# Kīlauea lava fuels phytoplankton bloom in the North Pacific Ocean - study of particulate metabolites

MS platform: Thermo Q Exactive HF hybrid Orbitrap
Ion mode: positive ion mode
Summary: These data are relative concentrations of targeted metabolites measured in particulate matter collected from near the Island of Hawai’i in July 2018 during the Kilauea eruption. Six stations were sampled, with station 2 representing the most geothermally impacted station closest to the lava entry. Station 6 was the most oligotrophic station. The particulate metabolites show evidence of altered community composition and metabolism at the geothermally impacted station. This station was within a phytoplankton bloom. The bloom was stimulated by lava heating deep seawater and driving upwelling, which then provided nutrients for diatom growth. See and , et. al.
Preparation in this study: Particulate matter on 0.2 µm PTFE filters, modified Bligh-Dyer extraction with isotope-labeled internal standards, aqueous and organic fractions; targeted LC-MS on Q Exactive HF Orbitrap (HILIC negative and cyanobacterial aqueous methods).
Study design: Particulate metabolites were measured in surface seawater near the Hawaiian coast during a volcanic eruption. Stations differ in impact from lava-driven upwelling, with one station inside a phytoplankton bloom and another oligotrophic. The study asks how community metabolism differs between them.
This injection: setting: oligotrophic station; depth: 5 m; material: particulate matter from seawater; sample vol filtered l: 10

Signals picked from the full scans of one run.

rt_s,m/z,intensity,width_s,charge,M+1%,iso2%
469,357.1686,5.2e4,3,-,-,-
469,309.1309,1.6e5,3,-,-,-
470,304.1756,9.0e4,3,-,-,-
470,113.0600,5.9e4,4,-,-,-
470,111.5222,5.8e4,9,-,-,-
470,151.0052,4.2e4,6,-,-,-
470,276.0148,6.2e4,10,-,-,-
470,183.9884,5.2e4,8,-,-,-
470,310.1343,3.4e4,2,-,-,-
470,290.2689,5.1e4,11,-,-,-
470,196.0069,3.3e4,134,-,-,-
471,122.5576,3.4e4,6,-,-,-
472,197.0200,5.1e4,3,-,-,-
472,111.0206,5.1e5,2,-,-,-
472,156.9907,2.1e5,8,-,-,-
473,146.5187,3.8e4,10,-,-,-
473,225.0546,3.7e4,2,-,-,-
473,298.9766,4.4e4,3,-,-,-
474,111.0205,4.9e5,2,-,-,-
474,265.1039,7.3e4,3,-,-,-
474,120.0238,5.6e4,4,-,-,-
474,262.2378,8.8e4,13,-,-,-
474,244.2272,8.1e4,18,-,-,-
475,115.5574,4.9e4,18,-,-,-
475,95.0496,3.2e5,9,-,-,-
475,188.5634,2.6e5,7,-,-,-
475,181.0478,1.4e5,117,-,-,-
475,277.1411,3.9e4,3,-,-,-
475,354.0887,3.3e4,14,-,-,-
476,255.1591,8.0e5,3,1,17,-
476,272.1856,2.7e5,3,1,15,-
476,300.2170,1.1e5,3,-,-,-
476,195.1380,1.0e5,3,-,-,-
476,102.0917,8.0e4,14,-,-,-
476,274.0897,5.2e4,11,-,-,-
476,208.5964,4.6e4,4,-,-,-
476,151.1481,3.4e4,3,-,-,-
476,111.5218,4.8e4,3,-,-,-
476,99.0140,3.9e4,8,-,-,-
476,167.9986,1.5e5,465,-,-,-
